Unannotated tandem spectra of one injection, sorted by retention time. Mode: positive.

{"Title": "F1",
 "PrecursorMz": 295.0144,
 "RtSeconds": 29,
 "peaks": [[59.0631,6],[112.8960,7],[114.8919,8],[136.9405,12],[147.1214,6],[158.0554,6],[165.1278,6],[235.0923,8],[249.2200,7],[250.8669,6],[277.1082,18],[277.2163,64],[278.1858,9],[295.0133,100]]}

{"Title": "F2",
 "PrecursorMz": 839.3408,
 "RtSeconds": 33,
 "peaks": [[425.1358,42],[453.1667,100],[839.3414,13]]}

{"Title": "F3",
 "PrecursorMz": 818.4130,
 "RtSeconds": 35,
 "peaks": [[119.0857,9],[135.0800,2],[267.1233,2],[281.1389,6],[387.1808,29],[404.2075,21],[415.2123,100],[432.2384,59],[818.4127,32]]}

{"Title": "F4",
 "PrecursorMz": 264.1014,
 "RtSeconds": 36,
 "peaks": [[91.0549,15],[155.0169,19],[247.0788,100]]}

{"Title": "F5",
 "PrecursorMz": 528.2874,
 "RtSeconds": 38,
 "peaks": [[119.0855,35],[133.0879,4],[135.0796,10],[177.1101,5],[281.1429,12],[283.1716,6],[327.2044,12],[394.0911,4],[415.2148,100],[454.1667,6],[454.1842,5],[493.3797,8],[511.3848,10],[528.2946,53]]}

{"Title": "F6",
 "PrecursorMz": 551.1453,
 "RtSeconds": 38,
 "peaks": [[393.1297,2],[415.2147,2],[453.1679,100],[551.1392,21]]}

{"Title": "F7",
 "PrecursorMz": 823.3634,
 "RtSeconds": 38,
 "peaks": [[409.1618,20],[437.1928,100],[453.1733,2],[823.3725,39]]}

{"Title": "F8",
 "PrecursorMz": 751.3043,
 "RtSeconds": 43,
 "peaks": [[337.1059,11],[437.1938,100],[453.1692,3],[751.3110,17]]}

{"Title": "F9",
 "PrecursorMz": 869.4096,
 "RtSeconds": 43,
 "peaks": [[453.1680,46],[454.1716,68],[455.1691,100]]}

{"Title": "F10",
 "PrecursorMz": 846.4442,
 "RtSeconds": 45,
 "peaks": [[119.0860,9],[135.0806,3],[281.1389,8],[295.1183,2],[397.2018,2],[415.2119,100],[432.2388,38],[846.4434,17]]}

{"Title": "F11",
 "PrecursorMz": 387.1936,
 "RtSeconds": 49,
 "peaks": [[83.0504,3],[105.0698,3],[175.0146,22],[227.0439,3],[231.0763,4],[257.0572,2],[258.0591,2],[275.0666,7],[313.1183,8],[314.1231,27],[331.1304,73],[369.1834,2],[370.1829,49],[387.1931,100]]}

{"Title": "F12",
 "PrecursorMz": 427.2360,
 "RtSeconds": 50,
 "peaks": [[59.0624,25],[119.0911,1],[263.0968,1],[284.1770,2],[356.2618,1],[363.3231,1],[367.1657,1],[367.2549,1],[373.3186,1],[391.3249,2],[392.2978,1],[409.3279,1],[410.3019,1],[427.2350,100]]}

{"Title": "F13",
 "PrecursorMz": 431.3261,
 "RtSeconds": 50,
 "peaks": [[119.0844,25],[133.0634,72],[134.0675,27],[263.1270,23],[264.1278,40],[279.1220,35],[280.1259,52],[367.2944,18],[377.2820,18],[395.2938,63],[413.3023,27],[413.3368,13],[414.1967,93],[415.2135,100]]}

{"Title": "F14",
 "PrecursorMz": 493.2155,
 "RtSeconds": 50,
 "peaks": [[165.0292,2],[175.0145,4],[275.0663,3],[331.1289,29],[339.0348,2],[347.0760,2],[377.0933,13],[387.1934,16],[395.1009,30],[433.1535,19],[451.1637,100],[493.2111,97]]}

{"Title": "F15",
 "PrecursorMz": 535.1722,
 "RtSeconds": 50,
 "peaks": [[437.1938,10],[453.1643,100],[475.1488,17]]}

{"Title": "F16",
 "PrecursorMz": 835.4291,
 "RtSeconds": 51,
 "peaks": [[287.1467,2],[420.1898,3],[420.2201,2],[421.2178,100],[437.1917,46]]}

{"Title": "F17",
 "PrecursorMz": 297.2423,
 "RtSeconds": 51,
 "peaks": [[95.0886,5],[109.1040,5],[133.0613,4],[149.0226,100],[150.0264,93],[191.1876,7],[205.0855,20],[206.0880,40],[233.2295,4],[243.2085,4],[279.2327,37],[280.1623,60],[281.0560,6],[297.2395,39]]}

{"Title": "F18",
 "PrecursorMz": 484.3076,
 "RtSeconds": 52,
 "peaks": [[88.1129,33],[251.1318,2],[305.2497,3],[331.2570,2],[371.3401,1],[389.3509,2],[395.3299,2],[403.3571,11],[413.3445,14],[431.3477,23],[449.3629,22],[467.3515,3],[467.3768,21],[484.3038,100]]}

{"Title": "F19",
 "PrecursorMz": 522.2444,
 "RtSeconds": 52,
 "peaks": [[260.9919,5],[337.0226,8],[393.0851,35],[449.1491,100],[466.1797,3],[505.2135,13],[522.2411,20]]}

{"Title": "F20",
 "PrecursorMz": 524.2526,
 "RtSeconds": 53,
 "peaks": [[331.1303,10],[377.0925,5],[387.1930,9],[395.1010,16],[433.1520,8],[451.1649,100],[507.2258,8],[524.2572,20]]}

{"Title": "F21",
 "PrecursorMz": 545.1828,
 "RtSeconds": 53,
 "peaks": [[88.1140,2],[425.1497,3],[489.1212,100],[545.1819,99]]}

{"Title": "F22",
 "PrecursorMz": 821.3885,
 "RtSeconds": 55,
 "peaks": [[407.1838,91],[437.1943,100],[453.1672,13],[479.2417,4],[821.3854,63]]}

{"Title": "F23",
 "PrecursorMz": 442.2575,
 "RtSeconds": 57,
 "peaks": [[119.0857,17],[133.0629,1],[135.0786,2],[207.1029,1],[247.1344,2],[263.1270,7],[327.2835,2],[389.3394,4],[397.2012,14],[407.2667,2],[424.3531,1],[425.2322,3],[425.3415,3],[442.2574,100]]}

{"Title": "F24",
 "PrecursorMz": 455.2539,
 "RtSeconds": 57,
 "peaks": [[59.0625,24],[420.3156,1],[438.3436,1],[455.2550,100]]}

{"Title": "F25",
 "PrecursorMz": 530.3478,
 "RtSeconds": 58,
 "peaks": [[74.0978,5],[88.1125,11],[119.0862,2],[132.1395,2],[409.1779,2],[410.1827,10],[459.3914,1],[473.1487,17],[474.1501,56],[495.4090,2],[513.3916,2],[513.4197,1],[530.3466,100]]}

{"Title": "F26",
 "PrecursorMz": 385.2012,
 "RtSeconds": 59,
 "peaks": [[105.0700,3],[133.0641,100],[235.1358,8],[251.1263,50],[265.1484,3],[303.1350,2],[332.2664,4],[350.2831,5],[367.1995,3],[385.1970,15]]}

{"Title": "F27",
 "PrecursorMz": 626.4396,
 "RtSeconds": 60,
 "peaks": [[170.1275,2],[230.2469,100],[555.4330,3],[566.2831,10],[566.3505,3],[573.4325,3],[573.4583,3],[591.4638,7],[609.3220,4],[609.4592,4],[626.4401,68]]}

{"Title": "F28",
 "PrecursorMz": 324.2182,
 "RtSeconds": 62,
 "peaks": [[57.0708,6],[149.0237,47],[195.0655,9],[201.0409,4],[205.0870,18],[230.2437,13],[279.0916,6],[279.1616,40],[279.1913,5],[306.2438,11],[307.1805,9],[307.2265,7],[307.2464,13],[324.2166,100]]}

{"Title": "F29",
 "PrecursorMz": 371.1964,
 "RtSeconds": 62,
 "peaks": [[59.0622,88],[119.0875,3],[129.0549,3],[133.0639,6],[157.1006,5],[185.1319,9],[203.1450,5],[221.1500,4],[268.2626,9],[268.9734,3],[315.1396,13],[353.1994,3],[354.1883,3],[371.1990,100]]}

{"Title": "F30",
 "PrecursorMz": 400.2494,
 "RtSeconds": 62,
 "peaks": [[88.0776,6],[88.1125,100],[119.0868,9],[133.0648,64],[157.1023,6],[159.1154,23],[169.0990,8],[187.1108,42],[233.1168,78],[249.1161,5],[337.1773,12],[344.1333,7],[383.1860,28],[400.2471,54]]}

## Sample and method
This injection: method: positive mode QTOF; run type: pooled QC
Project: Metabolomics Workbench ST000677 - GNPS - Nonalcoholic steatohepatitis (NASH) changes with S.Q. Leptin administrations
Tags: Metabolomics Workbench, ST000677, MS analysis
